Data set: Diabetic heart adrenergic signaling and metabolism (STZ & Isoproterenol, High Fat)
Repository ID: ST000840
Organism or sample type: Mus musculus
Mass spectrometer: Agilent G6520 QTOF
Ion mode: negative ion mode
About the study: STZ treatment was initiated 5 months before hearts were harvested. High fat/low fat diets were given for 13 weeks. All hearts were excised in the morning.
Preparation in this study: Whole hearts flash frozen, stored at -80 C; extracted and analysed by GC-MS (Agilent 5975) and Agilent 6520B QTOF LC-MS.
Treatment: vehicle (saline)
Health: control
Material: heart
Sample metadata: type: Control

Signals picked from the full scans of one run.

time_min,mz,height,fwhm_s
2.08,222.087,1.1e3,14
2.09,443.317,3.8e3,19
2.09,634.591,3.5e3,13
2.09,285.087,3.4e3,12
2.09,648.605,3.0e3,13
2.09,620.573,2.9e3,14
2.09,473.363,2.3e3,10
2.09,338.308,1.5e3,12
2.09,692.592,9.9e2,8
2.09,661.251,9.5e2,10
2.11,725.509,4.2e3,17
2.11,371.052,3.9e3,9
2.11,551.319,3.8e3,13
2.11,694.609,2.7e3,6
2.11,149.001,1.9e3,12
2.11,699.502,1.9e3,9
2.11,314.073,1.3e3,7
2.11,617.470,1.2e3,4
2.11,91.017,1.0e3,8
2.11,625.482,1.0e3,7
2.11,578.533,9.3e2,7
2.13,774.519,1.6e3,19
2.13,593.335,1.5e3,12
2.13,698.502,1.3e3,16
2.14,439.237,4.3e3,8
2.14,872.563,4.2e3,9
2.14,822.585,3.6e3,11
2.14,108.990,3.4e3,21
2.14,816.528,3.0e3,9
2.14,847.604,2.5e3,10
2.14,846.583,2.4e3,11
2.14,766.515,2.2e3,8
2.14,315.080,2.2e3,6
2.14,819.594,2.2e3,17
2.14,834.556,2.2e3,5
2.14,849.621,2.1e3,11
2.14,820.570,1.9e3,6
2.14,748.504,1.7e3,13
2.14,778.542,1.4e3,16
2.14,746.493,1.3e3,21
2.14,423.127,1.3e3,26
2.14,724.509,1.2e3,24
2.14,592.844,9.4e2,4
2.14,803.550,8.0e2,13
2.16,365.232,3.9e3,11
2.16,601.443,3.2e3,6
2.16,669.545,3.0e3,16
2.16,258.062,2.5e3,15
2.16,243.051,1.5e3,17
2.16,269.042,1.4e3,10
2.16,743.579,1.4e3,7
2.16,263.032,1.3e3,14
2.16,260.060,1.2e3,8
2.16,835.573,1.1e3,12
2.16,858.569,1.1e3,14
2.16,549.293,1.0e3,16
2.16,935.584,9.2e2,7
2.16,302.055,8.8e2,6
2.16,825.564,8.2e2,13
2.18,421.284,4.0e3,12
2.18,587.302,3.2e3,12
2.18,513.317,3.2e3,6
2.18,447.307,2.9e3,7
2.18,421.127,2.8e3,13
2.18,1009.713,1.7e3,9
2.18,691.475,1.7e3,6
2.18,754.529,1.7e3,16
2.18,779.535,1.5e3,11
2.18,613.402,1.3e3,9
2.18,756.519,1.3e3,12
2.18,413.245,1.2e3,6
2.18,423.288,1.0e3,13
2.18,1124.666,1.0e3,11
2.18,461.328,1.0e3,12
2.18,332.045,9.9e2,8
2.18,760.518,9.3e2,7
2.18,314.082,9.1e2,9
2.19,689.471,3.2e3,10
2.19,588.300,2.1e3,10
2.19,395.258,1.5e3,9
2.19,509.337,1.2e3,14
2.19,827.556,1.1e3,13
2.19,696.564,1.1e3,13
2.19,1165.221,9.9e2,13
2.21,818.591,2.0e3,14
2.21,836.603,1.3e3,4
2.21,695.486,1.2e3,8
2.21,689.572,9.8e2,13
2.21,743.561,9.2e2,10
2.21,231.035,8.9e2,13
2.21,775.528,8.5e2,10
2.21,761.542,8.4e2,10
2.21,665.469,8.3e2,8
2.23,1121.662,2.8e3,10
2.23,602.504,2.4e3,7
2.23,281.027,1.7e3,17
2.23,580.320,1.4e3,6
2.23,163.050,1.0e3,10
2.23,718.527,8.6e2,10
2.23,256.047,8.3e2,9
2.23,1163.217,8.1e2,12
2.24,578.316,2.8e3,5
2.24,753.530,2.5e3,10
2.24,757.524,1.7e3,13
2.24,281.031,1.7e3,13
2.24,820.581,1.4e3,10
2.24,759.539,1.3e3,13
2.24,993.916,1.1e3,11
2.24,280.034,8.4e2,8
2.26,1159.957,1.9e3,18
2.26,1017.189,1.3e3,12
2.26,1009.974,1.2e3,20
2.26,1015.190,1.1e3,13
2.26,824.946,1.0e3,8
2.26,760.533,9.5e2,9
2.26,767.533,8.9e2,7
2.26,366.237,8.3e2,6
2.26,749.528,8.0e2,6
2.28,691.493,1.7e3,10
2.28,737.315,1.2e3,13
2.28,889.931,1.0e3,11
2.28,829.541,1.0e3,13
2.28,836.591,9.5e2,5
2.28,877.920,9.4e2,10
2.29,124.001,2.3e3,14
2.29,755.516,2.2e3,15
2.29,717.513,1.8e3,11
2.29,1121.981,1.6e3,17
2.29,691.952,1.2e3,20
2.29,1161.954,9.9e2,13
2.29,827.543,9.6e2,11
2.29,699.535,9.4e2,10
2.29,797.543,8.9e2,9
2.29,648.590,8.8e2,9
2.29,739.315,8.5e2,12
2.31,661.473,4.2e3,9
2.31,733.525,4.2e3,14
2.31,136.884,2.8e3,13
2.31,709.525,2.6e3,15
2.31,713.556,1.4e3,5
2.31,737.543,1.3e3,13
2.31,135.887,1.2e3,9
2.31,984.964,1.2e3,14
2.31,700.571,1.2e3,8
2.31,445.113,1.2e3,10
2.31,517.129,9.0e2,12
2.31,828.551,8.7e2,13
2.33,841.938,3.8e3,16
2.33,646.577,2.4e3,12
2.33,991.920,2.3e3,15
2.33,711.540,2.0e3,13
2.33,1112.952,1.9e3,21
2.33,613.878,1.5e3,13
2.33,475.338,1.4e3,9
2.33,690.515,9.7e2,8
2.33,247.034,8.2e2,4
2.33,666.537,8.1e2,4
2.34,321.062,4.1e3,7
2.34,93.029,3.6e3,8
2.34,635.186,3.1e3,12
2.34,751.543,2.0e3,15
2.34,515.134,1.7e3,11
2.34,660.238,1.5e3,4
2.34,938.962,1.4e3,18
2.34,745.895,1.0e3,11
2.34,615.873,9.4e2,12
2.36,355.096,3.5e3,5
2.36,367.228,3.4e3,5
2.36,278.161,3.1e3,7
2.36,523.263,2.9e3,5
2.36,519.093,1.8e3,5
2.38,516.280,2.9e3,8
2.38,331.253,2.8e3,7
2.38,525.268,1.8e3,6
2.38,129.016,1.6e3,8
2.38,357.093,1.4e3,10
2.38,537.254,9.4e2,9
2.39,329.235,1.8e3,8
2.39,465.110,1.7e3,8
2.39,613.320,1.6e3,7
2.39,543.297,1.3e3,10
2.39,502.269,1.2e3,6
2.41,297.231,4.3e3,6
2.41,1062.554,4.1e3,5
2.41,461.250,4.1e3,7
2.41,518.302,4.1e3,8
2.41,495.215,4.0e3,7
2.41,1000.537,3.7e3,5
2.41,1002.551,3.6e3,5
2.41,511.195,3.5e3,5
2.41,551.290,3.4e3,6
2.41,460.239,3.4e3,8
2.41,1018.579,3.3e3,7
2.41,574.298,3.2e3,6
2.41,253.205,3.0e3,6
2.41,662.292,2.7e3,7
2.41,1024.541,2.4e3,5
2.41,1076.641,2.3e3,6
2.41,1016.562,2.3e3,5
2.41,774.526,2.2e3,8
2.41,817.606,2.1e3,50
2.41,1014.548,2.1e3,6
2.41,271.090,1.8e3,10
2.41,1003.567,1.7e3,4
2.41,1038.555,1.7e3,5
2.41,227.191,1.6e3,4
2.41,642.320,1.5e3,9
2.41,446.179,1.3e3,6
2.41,776.544,1.3e3,8
2.41,654.345,1.2e3,4
2.41,563.290,8.4e2,12
2.43,1101.656,4.2e3,5
2.43,542.304,4.2e3,5
2.43,550.295,4.1e3,7
2.43,788.517,3.9e3,8
2.43,1051.616,3.7e3,8
2.43,544.300,3.0e3,10
2.43,952.537,2.7e3,7
2.43,678.329,1.9e3,7
2.43,954.549,1.9e3,7
2.43,125.027,1.6e3,11
2.43,419.240,1.6e3,7
2.43,966.553,1.3e3,6
2.43,746.489,1.3e3,10
2.43,546.298,1.2e3,9
2.43,271.216,1.2e3,6
2.43,1047.608,1.1e3,5
2.43,449.251,1.1e3,5
2.43,778.556,1.0e3,7
2.43,724.506,8.4e2,19
2.44,928.537,3.8e3,8
2.44,570.325,3.7e3,8
2.44,930.553,3.6e3,7
2.44,496.263,3.3e3,7
2.44,224.059,3.3e3,6
2.44,1105.697,3.1e3,7
2.44,492.288,2.9e3,7
2.44,958.582,2.8e3,7
2.44,1103.673,2.6e3,6
2.44,520.321,2.5e3,8
2.44,423.235,2.3e3,10
2.44,957.567,1.9e3,6
2.44,942.553,1.8e3,7
2.44,478.286,1.8e3,7
2.44,970.581,1.7e3,6
2.44,944.568,1.6e3,7
2.44,526.290,1.6e3,7
2.44,632.337,1.4e3,7
2.44,466.290,1.3e3,10
2.44,664.345,1.2e3,5
2.44,243.183,1.1e3,7
2.44,1185.694,9.3e2,15
2.44,498.210,8.9e2,8
2.46,180.010,4.4e3,9
2.46,960.597,4.4e3,7
2.46,1025.597,4.0e3,8
2.46,946.584,4.0e3,8
2.46,241.071,3.6e3,10
2.46,918.554,3.0e3,7
2.46,479.282,2.9e3,7
2.46,124.994,2.4e3,9
2.46,1027.598,2.3e3,8
2.46,356.089,2.3e3,8
2.46,296.069,2.2e3,8
2.46,636.325,1.6e3,7
2.46,592.331,1.4e3,7
2.46,972.594,1.4e3,6
2.46,1080.645,1.4e3,8
2.48,618.320,3.6e3,6
2.48,1081.655,3.4e3,8
2.48,431.202,3.1e3,8
2.48,634.362,3.0e3,9
2.48,332.045,2.0e3,9
2.48,974.612,2.0e3,5
2.48,451.266,1.6e3,10
2.48,485.246,1.4e3,10
2.48,308.176,1.1e3,4
2.48,334.044,9.6e2,7
2.49,277.048,4.1e3,28
2.49,572.324,2.7e3,5
2.49,451.261,1.7e3,6
2.49,493.193,1.6e3,7
2.51,495.205,2.8e3,5
2.51,467.179,2.1e3,7
2.51,215.154,1.3e3,7
2.51,521.223,1.1e3,8
2.51,473.241,9.5e2,6
2.51,894.916,8.5e2,14
2.53,588.241,1.6e3,6
2.53,794.918,9.7e2,15
2.53,880.528,9.3e2,5
2.53,844.920,8.6e2,10
2.54,154.938,1.6e3,62
2.54,187.123,1.2e3,10
2.54,791.867,8.8e2,6
2.56,136.884,1.5e3,13
2.56,505.180,9.9e2,12
2.56,672.526,9.3e2,26
2.56,480.950,8.0e2,12
2.58,172.949,1.9e3,72
2.58,727.967,1.4e3,19
2.58,874.500,1.0e3,11
2.59,227.057,8.8e2,16
2.59,519.091,8.5e2,31
2.61,819.593,1.0e3,46
2.61,132.993,9.7e2,13
2.61,795.555,9.0e2,38
2.63,411.092,1.4e3,19
2.63,851.473,9.2e2,15
2.63,818.565,8.4e2,12
2.66,112.044,3.5e3,28
2.66,538.277,1.4e3,10
2.66,159.093,1.0e3,14
2.69,435.253,1.5e3,5
2.69,116.955,9.6e2,21
2.69,222.085,8.6e2,16
2.69,449.276,8.5e2,6
2.71,848.470,3.6e3,20
2.71,255.077,1.4e3,19
2.71,265.031,1.4e3,12
2.71,258.908,1.1e3,20
2.71,301.009,1.0e3,12
2.72,191.065,1.2e3,21
2.72,208.061,9.6e2,23
2.72,505.170,8.8e2,11
2.74,244.054,2.4e3,25
2.74,283.096,1.5e3,6
2.76,110.019,2.1e3,25
2.76,600.210,1.3e3,6
2.77,302.053,3.2e3,31
2.77,245.061,8.4e2,11
2.81,584.330,1.6e3,14
2.81,200.046,1.5e3,24
2.81,289.129,1.4e3,8
2.81,304.050,1.3e3,31
2.81,656.144,8.7e2,10
2.82,640.174,2.1e3,15
2.82,642.531,8.5e2,37
2.82,401.089,8.5e2,10
2.82,672.515,8.4e2,10
2.84,600.201,2.9e3,15
2.84,599.209,2.9e3,59
2.84,558.302,1.3e3,36
2.84,215.028,1.1e3,9
2.84,146.020,1.0e3,45
2.84,1019.580,9.5e2,14
2.86,598.191,3.8e3,16
2.86,326.096,2.5e3,28
2.86,1087.484,1.9e3,11
2.86,391.272,1.6e3,18
2.86,552.290,1.4e3,17
2.86,886.526,1.3e3,23
2.86,604.197,1.2e3,10
2.86,1129.468,1.0e3,8
2.86,236.020,8.7e2,8
2.87,578.233,3.0e3,15
2.87,282.241,1.3e3,6
2.87,1091.573,9.1e2,14
2.87,236.018,9.0e2,25
2.89,329.236,2.4e3,12
2.89,559.220,9.3e2,12
2.91,253.081,3.5e3,40
2.91,560.220,2.9e3,11
2.91,606.260,2.8e3,11
2.91,214.038,2.1e3,16
2.91,479.161,1.4e3,16
2.91,465.120,1.2e3,17
2.91,309.208,1.1e3,8
2.91,576.198,8.8e2,14
2.92,303.220,4.4e3,15
2.92,522.244,3.2e3,15
2.92,503.275,2.2e3,20
2.92,250.133,1.9e3,5
2.94,351.206,2.7e3,8
2.94,987.552,2.0e3,10
2.94,1048.519,1.3e3,9
2.94,223.072,8.9e2,33
2.94,887.527,8.4e2,42
2.94,1009.540,8.3e2,10
2.96,1001.530,4.3e3,10
2.96,504.289,2.6e3,15
2.96,558.219,2.6e3,17
2.96,395.233,2.1e3,4
2.96,300.186,1.0e3,10
2.96,983.531,1.0e3,4
2.96,985.533,9.7e2,8
2.96,642.179,9.6e2,8
2.96,492.288,8.2e2,7
2.97,266.078,1.6e3,29
2.97,520.237,1.4e3,19
2.97,271.089,1.3e3,20
2.97,1023.514,1.3e3,13
2.97,937.538,1.3e3,7
2.97,304.222,1.1e3,14
2.99,381.220,4.2e3,8
2.99,977.531,3.8e3,10
2.99,498.243,3.7e3,14
2.99,168.980,1.8e3,8
2.99,999.516,1.5e3,8
2.99,439.259,1.5e3,8
